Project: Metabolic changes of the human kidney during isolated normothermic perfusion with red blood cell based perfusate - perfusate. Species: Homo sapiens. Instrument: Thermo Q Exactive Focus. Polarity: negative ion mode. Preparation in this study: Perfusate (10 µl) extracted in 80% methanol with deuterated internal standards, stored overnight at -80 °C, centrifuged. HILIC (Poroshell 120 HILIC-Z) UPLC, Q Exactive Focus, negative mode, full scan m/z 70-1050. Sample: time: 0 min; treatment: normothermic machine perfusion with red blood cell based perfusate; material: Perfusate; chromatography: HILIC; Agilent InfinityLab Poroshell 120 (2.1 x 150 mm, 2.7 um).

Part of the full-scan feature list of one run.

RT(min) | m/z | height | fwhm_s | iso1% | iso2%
3.57 | 202.960 | 4.2e4 | 47 | - | -
3.57 | 180.052 | 8.9e4 | 19 | - | -
3.58 | 149.031 | 2.6e5 | 30 | - | -
3.59 | 184.005 | 2.0e5 | 15 | - | -
3.59 | 288.922 | 1.9e5 | 40 | - | -
3.59 | 237.008 | 1.1e5 | 14 | - | -
3.59 | 259.936 | 5.8e4 | 88 | - | -
3.59 | 259.022 | 5.4e4 | 61 | - | -
3.59 | 216.853 | 4.9e4 | 10 | - | -
3.59 | 406.135 | 2.9e5 | 19 | - | -
3.59 | 286.925 | 1.9e5 | 41 | - | -
3.59 | 277.059 | 1.3e5 | 62 | - | -
3.59 | 290.919 | 7.7e4 | 17 | - | -
3.59 | 236.092 | 5.0e4 | 13 | - | -
3.59 | 241.002 | 3.8e4 | 15 | - | -
3.60 | 186.002 | 1.3e5 | 16 | - | -
3.60 | 387.155 | 3.4e4 | 15 | - | -
3.60 | 149.025 | 6.5e4 | 30 | - | -
3.61 | 239.005 | 1.2e5 | 15 | - | -
3.61 | 142.925 | 5.2e4 | 24 | - | -
3.61 | 123.022 | 4.3e4 | 47 | - | -
3.61 | 193.122 | 4.1e4 | 45 | - | -
3.62 | 176.961 | 2.3e5 | 16 | - | -
3.62 | 229.119 | 8.0e4 | 39 | - | -
3.62 | 183.934 | 3.9e4 | 19 | - | -
3.63 | 268.801 | 5.9e4 | 32 | - | -
3.63 | 204.942 | 4.1e4 | 13 | - | -
3.64 | 173.968 | 1.5e5 | 14 | - | -
3.64 | 386.153 | 1.3e5 | 53 | - | -
3.64 | 279.056 | 5.0e4 | 32 | - | -
3.64 | 270.798 | 4.9e4 | 29 | - | -
3.64 | 266.803 | 4.0e4 | 24 | - | -
3.64 | 255.837 | 3.5e4 | 23 | - | -
3.64 | 256.836 | 3.4e4 | 18 | - | -
3.64 | 201.983 | 5.5e4 | 15 | - | -
3.64 | 228.993 | 4.3e4 | 36 | - | -
3.64 | 258.837 | 4.0e4 | 28 | - | -
3.64 | 267.036 | 4.0e4 | 14 | - | -
3.64 | 255.135 | 3.5e4 | 21 | - | -
3.64 | 269.150 | 3.3e4 | 21 | - | -
3.65 | 161.935 | 2.0e5 | 29 | - | -
3.65 | 241.119 | 9.0e4 | 42 | - | -
3.65 | 439.969 | 6.7e4 | 22 | - | -
3.65 | 210.842 | 6.7e4 | 38 | - | -
3.65 | 212.839 | 3.6e4 | 32 | - | -
3.65 | 150.886 | 1.7e5 | 47 | - | -
3.65 | 243.135 | 5.0e4 | 36 | - | -
3.66 | 160.043 | 1.5e5 | 19 | - | -
3.66 | 236.804 | 4.9e4 | 23 | - | -
3.67 | 337.034 | 7.4e4 | 24 | - | -
3.67 | 162.934 | 4.4e4 | 24 | - | -
3.67 | 152.883 | 1.7e5 | 48 | - | -
3.67 | 238.796 | 4.4e4 | 22 | - | -
3.67 | 280.785 | 3.4e4 | 12 | - | -
3.68 | 437.972 | 6.0e4 | 35 | - | -
3.68 | 208.845 | 5.1e4 | 43 | - | -
3.68 | 342.025 | 3.5e4 | 20 | - | -
3.69 | 265.039 | 4.7e4 | 15 | - | -
3.71 | 154.881 | 6.1e4 | 45 | - | -
3.71 | 134.852 | 4.3e4 | 13 | - | -
3.71 | 202.108 | 4.2e4 | 18 | - | -
3.72 | 333.040 | 2.3e5 | 24 | - | -
3.72 | 236.799 | 1.4e5 | 25 | - | -
3.72 | 226.996 | 1.1e5 | 98 | - | -
3.72 | 263.084 | 1.0e5 | 27 | - | -
3.72 | 166.022 | 8.1e4 | 46 | - | -
3.72 | 297.063 | 6.7e4 | 24 | - | -
3.72 | 167.837 | 4.5e4 | 24 | - | -
3.73 | 232.801 | 8.5e4 | 11 | - | -
3.74 | 167.048 | 4.7e4 | 27 | - | -
3.75 | 234.802 | 1.3e5 | 24 | - | -
3.76 | 380.013 | 1.5e5 | 49 | - | -
3.76 | 235.800 | 5.6e4 | 19 | - | -
3.76 | 214.021 | 4.9e4 | 54 | - | -
3.76 | 174.023 | 4.5e4 | 34 | - | -
3.76 | 335.037 | 2.2e5 | 24 | - | -
3.76 | 382.010 | 1.1e5 | 52 | - | -
3.76 | 233.799 | 8.5e4 | 23 | - | -
3.77 | 230.801 | 1.5e5 | 24 | - | -
3.77 | 232.801 | 8.4e4 | 1 | - | -
3.78 | 132.075 | 1.4e5 | 20 | - | -
3.78 | 228.803 | 9.9e4 | 26 | - | -
3.79 | 231.802 | 1.2e5 | 22 | - | -
3.79 | 238.801 | 6.6e4 | 21 | - | -
3.79 | 234.797 | 6.3e4 | 22 | - | -
3.79 | 189.113 | 6.1e4 | 23 | - | -
3.79 | 299.061 | 4.7e4 | 26 | - | -
3.79 | 192.033 | 3.3e4 | 42 | - | -
3.79 | 146.046 | 3.2e5 | 71 | - | -
3.79 | 261.087 | 2.9e5 | 28 | - | -
3.82 | 232.801 | 8.5e4 | 9 | - | -
3.82 | 134.937 | 3.9e4 | 5 | - | -
3.82 | 157.027 | 3.6e4 | 35 | - | -
3.84 | 260.821 | 5.6e4 | 4 | - | -
3.85 | 177.022 | 4.3e4 | 49 | - | -
3.85 | 126.031 | 6.4e4 | 35 | - | -
3.86 | 134.853 | 4.8e4 | 9 | - | -
3.86 | 112.020 | 4.3e4 | 14 | - | -
3.89 | 112.083 | 4.7e4 | 15 | - | -
3.89 | 134.936 | 4.4e4 | 4 | - | -
3.90 | 119.985 | 4.5e4 | 42 | - | -
3.90 | 257.820 | 1.4e5 | 22 | - | -
3.91 | 193.854 | 4.8e4 | 73 | - | -
3.92 | 263.823 | 5.5e4 | 23 | - | -
3.92 | 265.821 | 5.4e4 | 20 | - | -
3.92 | 262.819 | 4.7e4 | 26 | - | -
3.93 | 255.822 | 1.3e5 | 21 | - | -
3.93 | 258.821 | 1.3e5 | 21 | - | -
3.93 | 138.890 | 9.7e4 | 66 | - | -
3.93 | 157.036 | 5.7e4 | 26 | - | -
3.93 | 263.817 | 9.1e4 | 23 | - | -
3.94 | 260.819 | 6.9e4 | 24 | - | -
3.95 | 261.822 | 1.5e5 | 24 | - | -
3.95 | 112.020 | 4.7e4 | 13 | - | -
3.96 | 259.820 | 1.3e5 | 23 | - | -
3.96 | 232.801 | 6.5e4 | 5 | - | -
3.96 | 151.040 | 4.2e4 | 102 | - | -
3.96 | 174.887 | 5.0e4 | 73 | - | -
3.98 | 114.056 | 5.1e4 | 34 | - | -
3.99 | 113.048 | 1.6e5 | 30 | - | -
4.00 | 211.977 | 1.2e5 | 32 | - | -
4.01 | 172.072 | 1.2e5 | 28 | - | -
4.01 | 134.852 | 4.3e4 | 17 | - | -
4.01 | 134.937 | 3.9e4 | 2 | - | -
4.01 | 177.905 | 5.9e4 | 57 | - | -
4.01 | 110.036 | 4.1e4 | 29 | - | -
4.05 | 427.114 | 5.3e4 | 25 | - | -
4.07 | 153.868 | 9.3e4 | 48 | - | -
4.07 | 117.056 | 2.2e5 | 51 | - | -
4.07 | 155.865 | 5.8e4 | 46 | - | -
4.07 | 134.937 | 3.9e4 | 3 | - | -
4.09 | 105.019 | 4.2e4 | 45 | - | -
4.12 | 121.944 | 1.5e5 | 70 | - | -
4.12 | 201.035 | 7.4e4 | 63 | - | -
4.13 | 181.071 | 6.9e4 | 40 | - | -
4.13 | 126.028 | 3.3e4 | 23 | - | -
4.15 | 407.032 | 5.1e4 | 94 | - | -
4.17 | 179.902 | 4.1e4 | 57 | - | -
4.18 | 400.073 | 4.9e4 | 40 | - | -
4.19 | 216.024 | 6.3e4 | 44 | - | -
4.19 | 299.080 | 4.7e4 | 42 | - | -
4.20 | 214.027 | 1.8e5 | 44 | - | -
4.20 | 282.085 | 6.3e4 | 33 | - | -
4.21 | 134.061 | 4.7e4 | 30 | - | -
4.22 | 199.038 | 2.2e5 | 73 | 8 | -
4.23 | 81.046 | 6.3e4 | 109 | - | -
4.25 | 168.030 | 6.4e4 | 34 | - | -
4.27 | 105.019 | 3.4e4 | 3 | - | -
4.31 | 189.861 | 1.0e5 | 115 | - | -
4.32 | 241.046 | 7.1e4 | 24 | - | -
4.32 | 332.915 | 5.0e4 | 21 | - | -
4.35 | 330.918 | 1.1e5 | 31 | - | -
4.35 | 105.019 | 3.5e4 | 2 | - | -
4.38 | 191.858 | 7.2e4 | 110 | - | -
4.38 | 157.976 | 4.2e4 | 70 | - | -
4.38 | 105.019 | 3.6e4 | 2 | - | -
4.40 | 305.047 | 4.5e4 | 49 | - | -
4.41 | 105.019 | 3.7e4 | 2 | - | -
4.53 | 105.019 | 3.4e4 | 2 | - | -
4.56 | 146.028 | 1.8e5 | 40 | - | -
4.57 | 105.019 | 3.7e4 | 4 | - | -
4.58 | 396.123 | 7.4e4 | 41 | - | -
4.63 | 330.069 | 8.3e4 | 44 | - | -
4.65 | 135.045 | 4.2e4 | 80 | - | -
4.65 | 105.019 | 3.5e4 | 2 | - | -
4.66 | 94.980 | 2.5e5 | 64 | - | -
4.66 | 85.999 | 1.2e5 | 108 | - | -
4.66 | 89.046 | 4.4e4 | 10 | - | -
4.66 | 99.006 | 4.3e4 | 55 | - | -
4.68 | 316.889 | 5.5e4 | 65 | - | -
4.69 | 223.082 | 2.0e5 | 44 | 11 | -
4.69 | 105.019 | 4.0e4 | 3 | - | -
4.70 | 226.057 | 5.3e4 | 41 | - | -
4.71 | 163.061 | 4.0e4 | 36 | - | -
4.71 | 192.911 | 6.3e4 | 77 | - | -
4.72 | 96.986 | 8.4e4 | 346 | - | -
4.72 | 89.047 | 5.2e4 | 5 | - | -
4.73 | 243.062 | 7.8e4 | 52 | - | -
4.73 | 332.083 | 5.6e4 | 49 | - | -
4.75 | 137.072 | 4.9e4 | 95 | - | -
4.78 | 101.024 | 1.8e5 | 47 | - | -
4.78 | 127.001 | 1.3e5 | 69 | - | -
4.78 | 89.047 | 5.7e4 | 4 | - | -
4.78 | 105.019 | 3.5e4 | 8 | - | -
4.80 | 123.056 | 2.4e5 | 330 | - | -
4.83 | 195.905 | 1.6e5 | 196 | - | -
4.83 | 181.050 | 4.0e4 | 48 | - | -
4.86 | 105.019 | 3.9e4 | 2 | - | -
4.87 | 148.970 | 3.3e4 | 85 | - | -
4.88 | 115.040 | 1.1e5 | 72 | - | -
4.88 | 89.001 | 6.1e4 | 3 | - | -
4.89 | 89.046 | 7.1e4 | 9 | - | -
4.92 | 89.047 | 6.7e4 | 4 | - | -
4.93 | 137.024 | 5.0e4 | 26 | - | -
4.96 | 196.903 | 5.0e4 | 83 | - | -
4.97 | 89.002 | 8.9e4 | 7 | - | -
5.02 | 357.104 | 3.6e4 | 23 | - | -
5.03 | 89.047 | 1.1e5 | 7 | - | -
5.04 | 197.045 | 3.3e4 | 26 | - | -
5.06 | 201.906 | 6.7e4 | 120 | - | -
5.08 | 89.001 | 1.3e5 | 3 | - | -
5.10 | 89.046 | 1.4e5 | 4 | - | -
5.12 | 129.019 | 3.3e4 | 62 | - | -
5.13 | 92.034 | 4.6e4 | 3 | - | -
5.14 | 89.002 | 1.8e5 | 3 | - | -
5.15 | 283.082 | 3.8e4 | 28 | - | -
5.18 | 183.934 | 7.5e4 | 152 | - | -
5.18 | 150.075 | 4.4e4 | 203 | - | -
5.19 | 189.040 | 1.1e5 | 53 | - | -
5.19 | 118.927 | 4.1e4 | 3 | - | -
5.19 | 216.880 | 1.5e5 | 73 | - | -
5.19 | 89.046 | 1.3e5 | 2 | - | -
5.19 | 134.080 | 4.3e4 | 87 | - | -
5.21 | 89.006 | 4.6e4 | 4 | - | -
5.21 | 140.009 | 3.5e4 | 19 | - | -
5.22 | 89.046 | 2.3e5 | 7 | - | -
5.22 | 118.927 | 3.9e4 | 2 | - | -
5.25 | 89.002 | 2.4e5 | 6 | - | -
5.27 | 89.047 | 2.7e5 | 2 | - | -
5.27 | 118.927 | 4.8e4 | 3 | - | -
5.27 | 89.006 | 4.6e4 | 4 | - | -
5.27 | 147.056 | 4.3e4 | 128 | - | -
5.27 | 92.034 | 3.5e4 | 3 | - | -
5.28 | 199.998 | 3.7e4 | 19 | - | -
5.29 | 89.046 | 2.7e5 | 3 | - | -
5.29 | 207.048 | 4.0e4 | 36 | - | -
5.30 | 175.124 | 8.3e4 | 245 | - | -
5.30 | 118.926 | 3.8e4 | 1 | - | -
5.31 | 89.002 | 2.8e5 | 6 | - | -
5.31 | 92.034 | 4.0e4 | 2 | - | -
5.31 | 89.006 | 3.5e4 | 8 | - | -
5.32 | 239.103 | 6.0e4 | 53 | - | -
5.32 | 89.041 | 5.3e4 | 9 | - | -
5.32 | 241.030 | 3.9e4 | 74 | - | -
5.34 | 161.072 | 6.3e4 | 151 | - | -
5.34 | 114.024 | 4.6e4 | 15 | - | -
5.34 | 118.927 | 4.0e4 | 3 | - | -
5.35 | 89.002 | 2.9e5 | 2 | - | -
5.35 | 167.837 | 1.3e5 | 20 | - | -
5.35 | 201.122 | 9.5e4 | 284 | - | -
5.35 | 89.006 | 4.9e4 | 3 | - | -
5.35 | 186.975 | 4.7e4 | 28 | - | -
5.36 | 161.108 | 1.2e5 | 271 | - | -
5.36 | 218.876 | 8.9e4 | 68 | - | -
5.36 | 188.049 | 5.6e4 | 2 | - | -
5.36 | 228.205 | 4.4e4 | 39 | - | -
5.36 | 92.034 | 3.9e4 | 3 | - | -
5.37 | 89.003 | 3.1e5 | 2 | - | -
5.38 | 89.046 | 2.9e5 | 5 | - | -
5.38 | 270.975 | 6.8e4 | 40 | - | -
5.38 | 126.998 | 4.2e4 | 44 | - | -
5.39 | 89.001 | 2.4e5 | 2 | - | -
5.39 | 214.946 | 1.1e5 | 45 | - | -
5.39 | 251.115 | 8.2e4 | 45 | - | -
5.40 | 89.042 | 6.7e4 | 6 | - | -
5.40 | 235.120 | 6.4e4 | 243 | - | -
5.40 | 92.034 | 3.4e4 | 2 | - | -
5.40 | 292.923 | 3.4e4 | 6 | - | -
5.40 | 258.996 | 5.6e4 | 41 | - | -
5.40 | 249.078 | 3.3e4 | 34 | - | -
5.41 | 213.004 | 1.4e5 | 67 | - | -
5.41 | 162.957 | 3.4e4 | 23 | - | -
5.41 | 150.111 | 3.4e4 | 68 | - | -
5.41 | 144.960 | 3.4e4 | 15 | - | -
5.41 | 132.923 | 3.3e4 | 30 | - | -
5.43 | 188.049 | 6.0e4 | 4 | - | -
5.44 | 89.047 | 3.1e5 | 4 | - | -
5.44 | 115.920 | 1.5e5 | 58 | - | -
5.45 | 245.894 | 1.6e5 | 52 | - | -
5.45 | 217.854 | 3.5e4 | 42 | - | -
5.45 | 288.986 | 3.0e5 | 46 | - | -
5.45 | 148.980 | 1.6e5 | 65 | - | -
5.45 | 145.077 | 1.4e5 | 279 | - | -
5.45 | 187.001 | 6.1e4 | 20 | - | -
5.45 | 925.705 | 4.6e4 | 40 | - | -
5.45 | 189.949 | 4.5e4 | 28 | - | -
5.46 | 89.048 | 1.4e5 | 2 | - | -
5.46 | 276.135 | 5.3e4 | 33 | - | -
5.47 | 92.034 | 3.7e4 | 4 | - | -
5.47 | 89.007 | 5.9e4 | 5 | - | -
5.48 | 188.949 | 3.1e5 | 52 | - | -
5.48 | 180.059 | 2.4e5 | 40 | - | -
5.48 | 221.012 | 2.3e5 | 39 | - | -
5.48 | 89.046 | 1.7e5 | 3 | - | -
5.48 | 159.075 | 9.7e4 | 242 | - | -
5.48 | 174.002 | 2.7e5 | 73 | - | -
5.48 | 210.088 | 1.5e5 | 259 | - | -
5.48 | 217.012 | 1.3e5 | 38 | - | -
5.48 | 187.111 | 3.6e4 | 28 | - | -
5.48 | 488.123 | 3.3e4 | 28 | - | -
5.49 | 167.836 | 1.3e5 | 37 | - | -
5.49 | 287.989 | 8.6e4 | 39 | - | -
5.49 | 202.041 | 1.3e5 | 40 | - | -
5.49 | 125.001 | 1.2e5 | 58 | - | -
5.50 | 115.021 | 2.7e5 | 49 | - | -
5.51 | 164.091 | 6.0e4 | 236 | - | -
5.51 | 147.004 | 5.0e4 | 90 | - | -
5.51 | 162.913 | 4.7e4 | 62 | - | -
5.51 | 213.949 | 4.0e4 | 16 | - | -
5.52 | 174.040 | 7.0e4 | 46 | - | -
5.53 | 212.008 | 3.9e4 | 49 | - | -
5.53 | 215.074 | 3.3e4 | 11 | - | -
5.53 | 169.834 | 1.5e5 | 138 | - | -
5.53 | 191.107 | 4.5e4 | 67 | - | -
5.53 | 118.927 | 3.8e4 | 3 | - | -
5.54 | 377.113 | 7.3e4 | 41 | - | -
5.54 | 114.024 | 5.6e4 | 36 | - | -
5.54 | 313.051 | 8.8e4 | 42 | - | -
5.54 | 181.060 | 5.0e4 | 22 | - | -
5.55 | 89.046 | 2.6e5 | 3 | - | -
5.56 | 216.853 | 1.2e5 | 146 | - | -
5.56 | 253.119 | 7.5e4 | 46 | - | -
5.56 | 89.003 | 2.0e5 | 2 | - | -
5.56 | 131.061 | 5.2e4 | 216 | - | -
5.57 | 156.012 | 4.0e4 | 37 | - | -
5.57 | 134.030 | 4.9e4 | 39 | - | -
5.57 | 91.031 | 4.2e4 | 40 | - | -
5.57 | 141.923 | 3.5e4 | 20 | - | -
5.58 | 151.061 | 9.5e4 | 67 | - | -
5.59 | 89.001 | 2.1e5 | 1 | - | -
5.59 | 349.074 | 2.0e5 | 212 | - | -
5.59 | 135.027 | 1.7e5 | 49 | - | -
5.59 | 172.088 | 1.3e5 | 287 | 11 | -
5.59 | 194.993 | 3.9e4 | 45 | - | -
5.60 | 189.046 | 2.5e5 | 38 | - | -
5.60 | 243.968 | 1.0e5 | 43 | - | -
5.60 | 163.008 | 5.2e4 | 73 | - | -
5.61 | 105.019 | 4.9e4 | 81 | - | -
5.61 | 133.031 | 8.8e4 | 100 | - | -
5.61 | 171.085 | 3.9e4 | 33 | - | -
5.62 | 118.926 | 3.9e4 | 2 | - | -
5.62 | 192.998 | 5.5e4 | 5 | - | -
5.62 | 181.036 | 3.4e4 | 18 | - | -
5.63 | 148.096 | 1.2e5 | 253 | - | -
5.63 | 89.006 | 6.3e4 | 9 | - | -
5.63 | 194.093 | 5.7e4 | 221 | - | -
5.63 | 89.047 | 3.0e5 | 4 | - | -
5.63 | 289.985 | 4.3e4 | 4 | - | -
5.63 | 378.106 | 4.2e4 | 35 | - | -
5.63 | 205.052 | 4.1e4 | 32 | - | -
5.67 | 89.001 | 2.9e5 | 3 | - | -
5.68 | 89.047 | 3.0e5 | 7 | - | -
5.68 | 92.034 | 3.8e4 | 3 | - | -
5.69 | 171.831 | 8.5e4 | 55 | - | -
5.69 | 89.048 | 7.4e4 | 3 | - | -
5.70 | 186.923 | 5.0e4 | 32 | - | -
5.71 | 118.926 | 4.0e4 | 2 | - | -
5.72 | 89.042 | 5.6e4 | 2 | - | -
5.72 | 152.035 | 3.6e4 | 135 | - | -
5.72 | 209.129 | 3.4e4 | 80 | - | -
5.72 | 254.220 | 3.3e4 | 15 | - | -
5.73 | 92.034 | 4.3e4 | 2 | - | -
5.74 | 89.002 | 3.1e5 | 11 | - | -
5.74 | 145.050 | 5.8e4 | 102 | - | -
5.74 | 180.012 | 3.6e4 | 14 | - | -
5.75 | 118.926 | 3.4e4 | 2 | - | -
5.77 | 92.034 | 4.4e4 | 1 | - | -
5.78 | 89.042 | 4.3e4 | 8 | - | -
5.78 | 89.008 | 3.3e4 | 3 | - | -
5.78 | 221.104 | 2.0e5 | 298 | - | -
5.79 | 89.047 | 2.0e5 | 3 | - | -
5.80 | 89.002 | 2.4e5 | 4 | - | -
5.80 | 181.060 | 3.6e4 | 10 | - | -
5.82 | 129.017 | 9.7e4 | 115 | - | -
5.82 | 375.069 | 4.2e4 | 28 | - | -
5.83 | 89.046 | 2.3e5 | 1 | - | -
5.83 | 89.002 | 8.5e4 | 1 | - | -
5.85 | 89.048 | 1.3e5 | 2 | - | -
5.85 | 89.002 | 2.3e5 | 2 | - | -
5.85 | 160.954 | 9.1e4 | 250 | - | -
5.85 | 312.074 | 6.5e4 | 35 | - | -
5.85 | 224.104 | 3.8e4 | 7 | - | -
5.86 | 182.028 | 1.8e5 | 41 | - | -
5.86 | 319.152 | 5.5e4 | 82 | - | -
5.86 | 89.007 | 3.7e4 | 2 | - | -
5.86 | 192.077 | 5.2e4 | 131 | - | -
5.89 | 118.927 | 3.8e4 | 18 | - | -
5.90 | 374.066 | 2.5e5 | 43 | - | -
5.90 | 449.074 | 6.2e4 | 41 | - | -
5.93 | 89.043 | 3.3e4 | 8 | - | -
5.95 | 180.078 | 6.2e4 | 242 | - | -
5.96 | 333.131 | 4.2e4 | 194 | - | -
5.97 | 115.021 | 1.5e5 | 38 | - | -
5.98 | 89.002 | 2.0e5 | 7 | - | -
6.00 | 89.047 | 1.5e5 | 8 | - | -
6.00 | 157.011 | 9.2e4 | 135 | - | -
6.00 | 410.995 | 4.7e4 | 30 | - | -
6.01 | 427.093 | 1.3e5 | 41 | - | -
6.02 | 89.002 | 1.6e5 | 5 | - | -
6.02 | 454.128 | 4.7e4 | 43 | - | -
6.04 | 89.047 | 1.1e5 | 2 | - | -
6.06 | 223.054 | 2.1e5 | 44 | - | -
6.06 | 400.073 | 7.1e4 | 32 | - | -
6.06 | 320.107 | 6.8e4 | 37 | - | -
6.07 | 138.019 | 1.0e5 | 56 | - | -
6.07 | 92.034 | 5.0e4 | 3 | - | -
6.07 | 422.055 | 3.9e4 | 33 | - | -
6.07 | 89.002 | 1.5e5 | 8 | - | -
6.10 | 183.097 | 5.2e4 | 232 | - | -
6.10 | 278.076 | 4.3e4 | 49 | - | -
